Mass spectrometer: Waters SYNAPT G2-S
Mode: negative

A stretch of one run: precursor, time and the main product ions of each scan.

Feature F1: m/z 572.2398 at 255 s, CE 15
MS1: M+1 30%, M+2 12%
ions = [(71.0125, 1), (79.9566, 1), (96.9591, 14), (97.9576, 1), (113.0215, 2), (118.9430, 1), (163.0704, 2), (183.0290, 1), (209.0765, 7), (212.0897, 1), (234.0883, 1), (249.1667, 1), (288.1222, 1), (325.1106, 1), (327.0132, 1), (328.1302, 2), (331.1872, 2), (343.1309, 1), (352.9726, 2), (361.1371, 1), (386.2199, 1), (391.0641, 1), (397.0963, 1), (407.7570, 1), (435.1300, 1), (444.0354, 1), (463.2271, 1), (468.2324, 1), (493.0284, 1), (505.1711, 1), (505.1950, 3), (506.1960, 1), (525.2240, 6), (526.2209, 4), (526.2310, 2), (572.2411, 100)]

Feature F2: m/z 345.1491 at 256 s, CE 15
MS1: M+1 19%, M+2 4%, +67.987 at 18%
ions = [(103.0533, 5), (108.0579, 5), (113.0223, 10), (119.0504, 7), (139.0758, 10), (141.0884, 16), (147.0531, 9), (151.0499, 5), (161.0581, 6), (163.0703, 9), (164.0793, 12), (172.0505, 5), (173.0560, 6), (181.0816, 6), (201.0900, 5), (204.1124, 11), (207.0422, 5), (209.0762, 100), (210.0824, 27), (211.0723, 7), (211.0858, 10), (221.2247, 6), (223.1184, 7), (227.0364, 6), (232.0937, 5), (250.0792, 14), (257.1880, 6), (261.0654, 11), (262.0760, 11), (278.9907, 5), (279.0814, 8), (298.0620, 9), (301.0651, 9), (303.1909, 7), (326.1289, 7), (345.1486, 16)]

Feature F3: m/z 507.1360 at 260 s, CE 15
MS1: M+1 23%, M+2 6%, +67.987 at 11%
ions = [(166.0274, 6), (167.0313, 4), (195.1085, 5), (195.1147, 7), (216.0753, 5), (234.0847, 10), (234.0896, 14), (249.1083, 5), (250.0145, 5), (250.1151, 5), (257.0759, 15), (300.0564, 13), (301.0645, 86), (302.0672, 7), (315.0804, 14), (316.0873, 100), (317.0905, 6), (331.1107, 74), (507.1364, 83)]

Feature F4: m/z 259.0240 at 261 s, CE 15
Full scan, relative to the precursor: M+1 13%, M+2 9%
ions = [(108.0894, 6), (120.0562, 6), (134.0349, 17), (135.0804, 53), (136.0804, 13), (136.0849, 5), (137.0611, 6), (149.9062, 8), (161.0551, 4), (164.0430, 4), (170.1127, 4), (171.0427, 4), (179.0690, 100), (180.0721, 16), (190.0630, 6), (191.0341, 5)]

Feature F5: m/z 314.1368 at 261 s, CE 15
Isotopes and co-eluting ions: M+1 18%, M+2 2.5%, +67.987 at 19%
ions = [(84.9372, 48), (99.9246, 25), (109.0666, 100), (112.9833, 25), (116.0679, 32), (136.9358, 39), (153.1248, 51), (155.0937, 49), (156.8858, 36), (160.0727, 36), (161.8844, 92), (171.0448, 31), (202.0213, 46), (203.0680, 46), (209.8734, 42), (217.0850, 78), (222.8791, 83), (226.8770, 27), (230.0734, 25), (233.0413, 31), (233.0747, 36), (237.0565, 36), (238.0639, 41), (254.0488, 41), (269.0154, 25), (297.1681, 51), (300.0954, 36)]

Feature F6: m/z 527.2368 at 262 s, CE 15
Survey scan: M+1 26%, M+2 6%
ions = [(319.1855, 100), (320.1896, 26)]

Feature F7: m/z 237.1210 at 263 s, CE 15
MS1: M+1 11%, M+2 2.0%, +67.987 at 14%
ions = [(128.8574, 4), (131.8942, 7), (148.9168, 4), (195.0426, 4), (195.1100, 100), (196.1134, 23)]

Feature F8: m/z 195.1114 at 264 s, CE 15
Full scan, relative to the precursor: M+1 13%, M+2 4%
ions = [(65.0956, 32), (66.0329, 39), (137.0944, 100), (163.8695, 57), (176.8964, 36)]

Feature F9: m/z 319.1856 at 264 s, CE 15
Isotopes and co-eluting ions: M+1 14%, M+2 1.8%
ions = [(112.9850, 15), (131.0448, 8), (134.9743, 5), (147.0444, 4), (149.9988, 6), (150.9572, 5), (159.9733, 4), (174.0643, 7), (175.0360, 7), (183.0449, 4), (187.0742, 5), (194.2327, 7), (201.0501, 13), (209.0212, 7), (226.0559, 9), (236.1440, 4), (241.0956, 6), (243.0644, 6), (247.0260, 4), (247.0349, 6), (251.0541, 5), (256.0685, 5), (271.1610, 11), (273.0322, 6), (273.1878, 7), (274.1041, 4), (274.1598, 6), (275.1995, 22), (276.2017, 7), (277.2147, 5), (278.0635, 5), (319.1867, 100)]

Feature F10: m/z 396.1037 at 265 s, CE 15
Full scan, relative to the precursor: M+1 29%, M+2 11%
ions = [(79.9556, 82), (138.9340, 94), (146.0659, 51), (147.0426, 69), (148.0507, 37), (149.0711, 40), (159.8914, 37), (163.0366, 40), (168.0998, 46), (177.0902, 62), (179.1073, 52), (180.9906, 40), (181.1201, 51), (189.0896, 75), (197.0048, 46), (202.0615, 42), (207.1456, 62), (217.0824, 51), (224.8580, 42), (226.0571, 60), (228.0037, 42), (228.0084, 49), (243.8770, 54), (248.0910, 34), (249.0933, 66), (250.0713, 37), (260.8662, 51), (269.0734, 54), (269.1523, 48), (289.0872, 60), (289.0983, 46), (309.0076, 100), (317.1465, 38), (352.1830, 37), (353.3368, 38), (396.1002, 69)]

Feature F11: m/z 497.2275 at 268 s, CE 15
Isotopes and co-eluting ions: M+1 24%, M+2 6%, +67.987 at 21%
ions = [(85.0300, 8), (113.0234, 9), (321.2009, 100), (322.2059, 25), (497.2286, 14)]

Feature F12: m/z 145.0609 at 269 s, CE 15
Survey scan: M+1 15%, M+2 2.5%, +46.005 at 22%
ions = [(62.7518, 78), (64.1247, 100)]

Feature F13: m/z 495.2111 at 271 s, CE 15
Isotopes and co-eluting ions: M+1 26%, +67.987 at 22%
ions = [(319.1853, 100), (320.1887, 24), (495.2124, 7)]

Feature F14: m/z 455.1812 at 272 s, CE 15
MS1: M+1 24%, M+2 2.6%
ions = [(111.0044, 12), (113.0246, 35), (124.0489, 19), (139.0775, 18), (141.1090, 19), (145.0585, 19), (149.0966, 25), (163.1112, 32), (164.1158, 12), (175.0243, 12), (176.0529, 14), (187.0050, 37), (188.0131, 23), (190.0582, 30), (196.9765, 13), (207.1488, 15), (232.9941, 13), (235.1681, 89), (237.1104, 13), (239.1219, 28), (239.1268, 18), (251.1345, 16), (254.0225, 20), (261.1502, 36), (269.1402, 23), (279.1555, 100), (343.0686, 13), (351.0023, 13), (360.7451, 24), (365.9561, 16), (368.8853, 30), (370.0608, 13), (389.2123, 19), (413.2158, 21), (439.0868, 19), (455.1813, 37)]

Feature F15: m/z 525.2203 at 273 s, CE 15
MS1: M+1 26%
ions = [(113.9396, 19), (127.0517, 25), (136.0531, 42), (150.0685, 20), (157.9656, 20), (175.0202, 31), (175.0724, 24), (182.9829, 39), (185.0304, 17), (214.0278, 23), (216.9441, 22), (235.0916, 30), (249.0422, 15), (269.1452, 27), (269.1554, 47), (271.1627, 21), (271.7192, 21), (272.1277, 54), (280.0798, 16), (281.0377, 26), (282.0902, 21), (290.1729, 18), (311.1568, 19), (313.0945, 36), (317.1729, 100), (318.1726, 64), (319.1784, 20), (324.0700, 16), (343.0653, 19), (352.1165, 14), (368.0630, 30), (383.0807, 14), (406.1595, 21), (440.0746, 33), (479.1333, 17), (525.2212, 36)]

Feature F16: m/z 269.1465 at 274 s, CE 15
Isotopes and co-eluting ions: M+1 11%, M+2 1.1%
ions = [(84.0450, 9), (101.0713, 10), (109.0398, 36), (123.0810, 6), (127.0502, 89), (128.0345, 31), (128.0535, 5), (140.1068, 55), (141.1089, 4), (145.0604, 100), (146.0636, 7), (166.1199, 4), (207.1476, 96), (208.1514, 18), (225.1571, 6), (269.1466, 27)]

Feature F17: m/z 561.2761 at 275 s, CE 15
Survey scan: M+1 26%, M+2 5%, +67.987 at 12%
ions = [(127.0500, 12), (145.0602, 19), (207.1475, 15), (225.1570, 4), (251.1360, 8), (269.1461, 100), (270.1492, 14), (319.1851, 12), (561.2753, 15)]

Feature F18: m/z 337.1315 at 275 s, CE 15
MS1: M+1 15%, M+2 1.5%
ions = [(101.0709, 4), (109.0415, 8), (127.0503, 56), (128.0337, 12), (128.0530, 6), (138.0919, 9), (140.1068, 24), (145.0602, 55), (146.0635, 5), (207.1466, 55), (208.1528, 8), (225.1582, 8), (251.1343, 6), (251.1399, 6), (260.1219, 5), (269.1460, 100), (270.1491, 14)]

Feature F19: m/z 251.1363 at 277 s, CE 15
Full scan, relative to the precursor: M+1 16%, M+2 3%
ions = [(109.0393, 34), (127.0517, 51), (135.0453, 40), (153.0012, 100), (159.8133, 75), (167.0513, 33), (179.0694, 27), (183.0660, 27)]

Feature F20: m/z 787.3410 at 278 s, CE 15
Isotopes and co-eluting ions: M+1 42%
ions = [(53.9193, 26), (129.0904, 14), (166.9734, 26), (187.0043, 24), (222.9245, 14), (225.1072, 19), (238.9215, 18), (269.1475, 87), (277.0823, 17), (282.9124, 28), (331.1395, 14), (337.1319, 30), (343.0774, 14), (345.1471, 64), (346.3955, 16), (347.1551, 14), (363.0843, 23), (399.1325, 16), (423.4702, 18), (427.1519, 49), (443.1180, 100), (443.1411, 15), (443.1617, 68), (444.1219, 25), (444.1536, 25), (460.4446, 16), (467.9968, 16), (494.0449, 25), (497.2002, 20), (569.0854, 15), (573.1172, 17), (609.0018, 24), (613.1597, 14), (637.2703, 19), (743.1984, 20), (771.2536, 34)]

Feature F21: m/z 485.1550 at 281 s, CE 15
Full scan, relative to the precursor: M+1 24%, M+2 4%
ions = [(74.9528, 24), (85.0283, 29), (142.0947, 18), (165.0508, 20), (167.0356, 21), (169.0392, 20), (175.0211, 43), (180.0389, 44), (183.0553, 22), (196.0923, 18), (200.0825, 41), (207.1015, 20), (213.0870, 17), (218.0911, 35), (225.1091, 22), (233.1168, 22), (235.0974, 93), (235.8872, 20), (236.0929, 25), (249.1068, 26), (250.1141, 35), (250.1211, 48), (265.1413, 100), (265.1462, 29), (279.0874, 18), (297.1098, 59), (310.1368, 52), (351.2097, 41), (358.0521, 18), (425.1747, 32), (439.1830, 18), (440.0724, 20), (441.0820, 26), (443.1140, 24), (454.9767, 18), (485.1516, 73)]

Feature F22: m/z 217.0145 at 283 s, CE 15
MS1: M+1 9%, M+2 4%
ions = [(122.0364, 16), (136.0531, 9), (137.0592, 100), (138.0636, 15), (217.0157, 9)]

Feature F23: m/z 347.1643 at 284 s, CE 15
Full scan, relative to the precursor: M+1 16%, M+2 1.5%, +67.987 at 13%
ions = [(85.0288, 11), (87.0098, 12), (109.0477, 11), (145.0551, 12), (150.0308, 19), (153.1275, 11), (158.9651, 8), (160.0137, 14), (185.0210, 8), (193.0505, 8), (210.0882, 11), (211.8615, 9), (215.0926, 16), (220.8569, 14), (221.0942, 10), (229.8519, 14), (237.1217, 34), (237.1267, 9), (238.1297, 12), (256.9089, 14), (259.2082, 13), (267.1254, 12), (269.1087, 8), (279.1304, 10), (287.8489, 9), (288.1216, 11), (302.8323, 9), (304.0741, 10), (328.9323, 10), (331.0897, 17), (347.1646, 100)]

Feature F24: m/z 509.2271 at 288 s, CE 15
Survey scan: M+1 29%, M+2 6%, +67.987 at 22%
ions = [(85.0291, 7), (113.0238, 8), (333.2017, 100), (334.2059, 23), (373.1050, 8), (374.1044, 4), (376.1293, 6), (421.1240, 4)]

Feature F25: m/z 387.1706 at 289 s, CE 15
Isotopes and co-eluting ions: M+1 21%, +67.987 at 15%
ions = [(235.0958, 5), (273.1823, 5), (275.1973, 4), (319.1864, 100), (320.1890, 27), (387.1709, 13)]

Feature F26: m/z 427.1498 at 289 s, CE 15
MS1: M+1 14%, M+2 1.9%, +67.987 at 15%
ions = [(71.0103, 8), (72.9953, 10), (96.9604, 100), (113.0254, 14), (127.0728, 6), (140.9973, 10), (154.9948, 19), (179.0327, 7), (191.1413, 11), (193.0313, 7), (193.1255, 8), (201.0519, 7), (223.0915, 7), (233.1522, 10), (234.0840, 7), (245.8718, 10), (249.1063, 7), (255.1517, 7), (266.9787, 8), (291.1877, 8), (293.0989, 16), (305.0887, 7), (313.0961, 9), (325.1078, 10), (329.7131, 7), (335.2916, 9), (335.8321, 7), (345.0688, 7), (351.2118, 9), (359.1634, 15), (362.1776, 16), (365.8112, 8), (384.1646, 10), (385.1663, 7), (409.7031, 9), (410.9809, 8)]

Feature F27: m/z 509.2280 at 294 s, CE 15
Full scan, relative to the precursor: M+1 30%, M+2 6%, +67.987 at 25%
ions = [(85.0290, 16), (95.0123, 8), (113.0240, 34), (175.0225, 9), (179.1061, 6), (287.1974, 5), (289.2112, 7), (333.2006, 100), (334.2047, 20), (337.1985, 4), (419.9162, 4), (509.2284, 40)]

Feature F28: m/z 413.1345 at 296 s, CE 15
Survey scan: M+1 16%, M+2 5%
ions = [(87.0103, 6), (96.9582, 8), (112.0744, 5), (113.0241, 7), (114.9499, 9), (139.1113, 5), (156.9471, 6), (175.0176, 4), (187.0043, 5), (226.0858, 8), (232.1014, 8), (237.0533, 5), (239.0768, 4), (240.9344, 13), (262.9615, 4), (298.8357, 4), (303.1950, 4), (315.8157, 5), (344.1136, 4), (345.1495, 100), (346.1526, 29), (367.1268, 11), (394.8510, 4)]

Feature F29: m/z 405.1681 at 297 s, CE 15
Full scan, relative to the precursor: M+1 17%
ions = [(99.0072, 24), (114.0585, 19), (128.0318, 10), (140.0462, 15), (154.9511, 22), (156.0444, 11), (169.0493, 12), (211.0477, 13), (212.0321, 15), (216.0983, 23), (219.0617, 24), (227.8800, 13), (228.0425, 22), (229.0824, 19), (241.0552, 19), (253.0585, 11), (258.1105, 36), (269.1029, 10), (269.1435, 11), (271.1503, 17), (278.1510, 12), (293.1343, 11), (297.1070, 18), (298.7942, 15), (307.1144, 22), (311.0756, 15), (315.1631, 16), (326.0960, 18), (331.1847, 18), (334.1995, 16), (339.0642, 19), (345.1484, 21), (361.1604, 13), (361.1797, 13), (390.1886, 25), (405.1677, 100)]

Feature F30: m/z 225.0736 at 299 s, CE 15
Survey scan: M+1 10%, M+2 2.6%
ions = [(61.9810, 43), (77.8976, 30), (80.9701, 48), (81.0343, 34), (82.9912, 42), (93.0313, 40), (95.0400, 37), (106.0423, 62), (107.9802, 43), (109.9452, 57), (114.8714, 38), (121.0645, 32), (123.0394, 32), (123.0791, 37), (129.1346, 55), (135.0477, 100), (137.0958, 22), (138.1005, 63), (140.0498, 49), (143.1382, 34), (145.1444, 28), (147.0490, 34), (148.0486, 49), (152.8301, 22), (166.8454, 45), (173.7982, 37), (173.9963, 54), (180.0977, 32), (182.0904, 60), (200.8917, 42), (210.9480, 45), (219.8300, 22)]

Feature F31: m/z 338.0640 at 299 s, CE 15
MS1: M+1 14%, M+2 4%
ions = [(159.0437, 24), (187.0370, 5), (258.1104, 100), (259.1102, 15), (338.0634, 8)]

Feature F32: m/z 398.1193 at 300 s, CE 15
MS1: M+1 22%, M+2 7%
ions = [(148.0512, 12), (161.0594, 9), (217.0853, 8), (234.1094, 4), (318.1661, 100), (319.1696, 30), (398.1185, 51)]

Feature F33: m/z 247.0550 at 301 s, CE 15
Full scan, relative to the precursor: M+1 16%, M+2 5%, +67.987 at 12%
ions = [(78.9587, 26), (101.9936, 41), (110.0334, 14), (112.9877, 22), (113.0360, 34), (116.9272, 15), (120.0559, 12), (121.0647, 28), (135.0056, 18), (138.0240, 11), (142.0506, 33), (152.0441, 47), (152.0476, 100), (154.0094, 26), (167.0662, 28), (175.0358, 34), (180.9214, 17), (201.0896, 11), (205.0835, 16), (231.0288, 15), (247.0557, 55)]

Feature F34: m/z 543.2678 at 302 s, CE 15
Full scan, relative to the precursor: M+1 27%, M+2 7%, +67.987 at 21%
ions = [(72.0015, 1), (85.0301, 2), (113.0227, 6), (141.0667, 1), (210.9147, 2), (226.8724, 1), (227.1063, 1), (230.2366, 1), (237.9763, 1), (258.9649, 1), (267.3119, 1), (271.1603, 2), (272.8696, 1), (303.1940, 1), (303.3557, 1), (308.1108, 1), (320.0642, 1), (322.0427, 1), (325.1743, 2), (333.8004, 1), (337.2339, 3), (340.0959, 3), (344.0323, 1), (353.1315, 1), (365.9396, 1), (367.2454, 1), (369.2268, 1), (395.2318, 2), (409.1349, 1), (430.1069, 2), (451.2708, 1), (512.3954, 1), (525.2518, 1), (533.2928, 2), (539.9296, 4), (543.2679, 100)]

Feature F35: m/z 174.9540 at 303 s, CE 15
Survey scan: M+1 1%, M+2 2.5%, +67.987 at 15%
ions = [(79.0137, 79), (84.9597, 79), (94.0887, 84), (102.9702, 79), (146.9599, 100)]

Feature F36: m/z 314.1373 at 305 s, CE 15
ions = [(95.0121, 25), (112.9854, 100), (119.0506, 14), (123.0433, 23), (135.9129, 14), (138.9847, 21), (141.0872, 15), (151.0448, 17), (156.8925, 35), (160.0491, 31), (170.0881, 27), (175.0378, 21), (185.0997, 61), (185.8880, 21), (215.1054, 14), (225.0713, 46), (225.2206, 16), (226.8734, 15), (228.8869, 20), (234.1194, 20), (241.9997, 18), (245.2762, 14), (248.0983, 41), (249.0298, 14)]

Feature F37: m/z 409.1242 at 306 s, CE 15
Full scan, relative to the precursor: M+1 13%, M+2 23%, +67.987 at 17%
ions = [(80.9643, 62), (96.9592, 66), (109.0659, 46), (127.0223, 48), (145.8247, 52), (147.0423, 40), (148.9192, 78), (154.0970, 68), (161.9248, 66), (165.0556, 44), (178.8791, 100), (185.8761, 52), (189.0937, 56), (203.9843, 34), (204.0694, 34), (205.9589, 66), (206.8940, 42), (208.0131, 34), (217.0596, 40), (221.1561, 38), (228.0538, 38), (231.1564, 80), (233.1116, 46), (235.0925, 40), (237.1473, 56), (254.9121, 40), (287.1630, 38), (310.1153, 60), (341.1159, 38), (352.0551, 56), (365.0862, 40), (366.0905, 50), (367.1487, 94), (391.3091, 64), (391.8942, 58), (392.1170, 40)]

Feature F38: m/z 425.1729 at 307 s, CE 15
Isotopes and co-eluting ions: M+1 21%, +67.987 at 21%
ions = [(149.0593, 14), (218.1290, 8), (219.1359, 100), (220.1390, 20), (263.1248, 38), (264.1297, 13), (425.1737, 13)]

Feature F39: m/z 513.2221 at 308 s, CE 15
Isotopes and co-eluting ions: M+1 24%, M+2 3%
ions = [(99.0736, 5), (113.0227, 8), (115.0040, 5), (129.0179, 5), (148.0525, 2), (150.0667, 17), (156.9588, 3), (157.0830, 9), (157.0876, 5), (163.0758, 5), (174.9538, 6), (177.0916, 5), (179.1045, 8), (179.1124, 3), (180.1093, 7), (229.9156, 4), (266.9043, 3), (292.2034, 4), (299.9368, 3), (304.1646, 3), (319.1882, 8), (327.9070, 3), (336.1874, 25), (337.1959, 58), (338.1967, 5), (338.2073, 6), (399.0104, 4), (446.0868, 4), (447.2141, 2), (496.2115, 4), (513.2197, 100)]

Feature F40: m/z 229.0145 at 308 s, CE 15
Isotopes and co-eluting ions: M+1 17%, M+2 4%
ions = [(108.0190, 5), (147.0469, 5), (149.0600, 100), (150.0620, 20), (151.0681, 5), (166.8628, 5), (185.1154, 8)]
